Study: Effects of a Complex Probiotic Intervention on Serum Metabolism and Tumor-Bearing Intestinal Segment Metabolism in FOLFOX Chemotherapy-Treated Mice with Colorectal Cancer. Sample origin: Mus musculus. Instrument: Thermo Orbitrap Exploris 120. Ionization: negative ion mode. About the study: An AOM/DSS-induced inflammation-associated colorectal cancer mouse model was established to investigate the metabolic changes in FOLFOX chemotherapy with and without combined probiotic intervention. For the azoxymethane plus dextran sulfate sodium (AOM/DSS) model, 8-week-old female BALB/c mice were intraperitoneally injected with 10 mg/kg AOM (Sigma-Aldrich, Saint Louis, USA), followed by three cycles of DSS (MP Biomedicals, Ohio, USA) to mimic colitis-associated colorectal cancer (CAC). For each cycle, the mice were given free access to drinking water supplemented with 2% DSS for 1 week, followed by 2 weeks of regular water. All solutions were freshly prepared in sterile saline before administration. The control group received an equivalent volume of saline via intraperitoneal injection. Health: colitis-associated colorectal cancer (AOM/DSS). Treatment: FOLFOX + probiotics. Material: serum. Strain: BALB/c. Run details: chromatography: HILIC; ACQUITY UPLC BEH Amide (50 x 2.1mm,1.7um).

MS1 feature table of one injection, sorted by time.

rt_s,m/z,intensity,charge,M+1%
199,79.560,1.3e6,-,-
199,91.222,1.1e6,-,-
199,100.334,1.1e6,-,-
199,106.783,9.3e5,-,-
199,109.445,8.9e5,-,-
199,1152.719,7.4e5,-,-
199,485.001,7.4e5,-,-
199,785.011,7.1e5,-,-
199,99.003,5.9e5,-,-
199,1187.706,5.7e5,-,-
199,499.038,5.7e5,-,-
199,115.894,5.4e5,-,-
199,88.671,5.4e5,-,-
199,89.891,5.3e5,-,-
199,103.558,5.3e5,-,-
199,306.037,5.1e5,-,-
199,108.114,4.6e5,-,-
199,85.335,4.6e5,-,-
199,137.759,4.5e5,-,-
199,80.780,3.6e5,-,-
199,553.010,3.0e5,-,-
200,141.003,1.1e6,-,-
200,291.006,8.2e5,-,-
200,1133.041,8.0e5,-,-
200,645.515,7.6e5,-,-
200,96.757,4.8e5,-,-
200,565.045,4.1e5,-,-
200,581.040,3.9e5,-,-
201,1038.488,1.8e6,-,-
201,72.999,1.5e6,-,-
201,1079.992,1.5e6,-,-
201,1131.969,1.5e6,2,98
201,673.025,1.4e6,-,-
201,141.028,1.2e6,-,-
201,1173.474,1.1e6,-,-
201,417.035,6.4e5,-,-
201,77.555,4.9e5,-,-
201,308.029,4.6e5,-,-
201,86.667,4.3e5,-,-
201,362.980,4.0e5,-,-
201,401.040,3.9e5,-,-
201,78.886,3.5e5,-,-
202,1020.945,1.9e6,-,-
202,979.945,1.8e6,1,28
202,1061.947,1.8e6,-,-
202,1009.468,1.7e6,2,89
202,628.475,1.6e6,2,40
202,373.009,1.6e6,-,-
202,927.465,1.5e6,2,102
202,575.493,1.5e6,-,-
202,676.990,1.5e6,2,43
202,886.463,1.4e6,-,-
202,1102.950,1.4e6,-,-
202,1050.469,1.4e6,-,-
202,1143.951,1.4e6,-,-
202,533.989,1.2e6,-,-
202,1184.951,1.0e6,-,-
202,1062.451,9.7e5,-,-
202,980.446,8.7e5,-,-
202,1155.932,7.9e5,-,-
202,942.994,7.9e5,-,-
202,1021.447,7.7e5,-,-
202,811.975,6.8e5,-,-
202,1144.453,6.5e5,-,-
202,1048.958,6.5e5,-,-
202,402.998,6.2e5,-,-
202,472.002,5.3e5,-,-
202,717.993,4.5e5,-,-
202,730.474,4.1e5,-,-
202,642.980,2.3e5,-,-
202,594.987,1.9e6,-,-
202,729.972,1.6e6,-,-
202,938.943,1.6e6,-,-
202,635.987,1.5e6,-,-
202,647.969,1.5e6,-,-
202,1032.926,1.5e6,-,-
202,950.924,1.5e6,1,30
202,856.940,1.4e6,-,-
202,688.971,1.4e6,2,46
202,770.973,1.4e6,-,-
202,884.953,1.2e6,-,-
202,845.462,1.2e6,2,94
202,1114.930,1.0e6,-,-
202,553.985,1.0e6,-,-
202,763.459,9.7e5,2,78
202,774.938,9.6e5,-,-
202,966.956,9.3e5,-,-
202,991.925,8.9e5,-,-
202,722.459,8.6e5,-,-
202,857.443,7.1e5,-,-
202,823.955,6.6e5,-,-
202,389.999,6.4e5,-,-
202,595.489,5.9e5,-,-
202,864.956,5.8e5,-,-
202,1126.912,5.4e5,-,-
202,1073.928,4.6e5,-,-
202,771.477,4.1e5,-,-
203,252.045,1.5e6,-,-
203,815.940,1.3e6,1,22
203,606.968,1.2e6,-,-
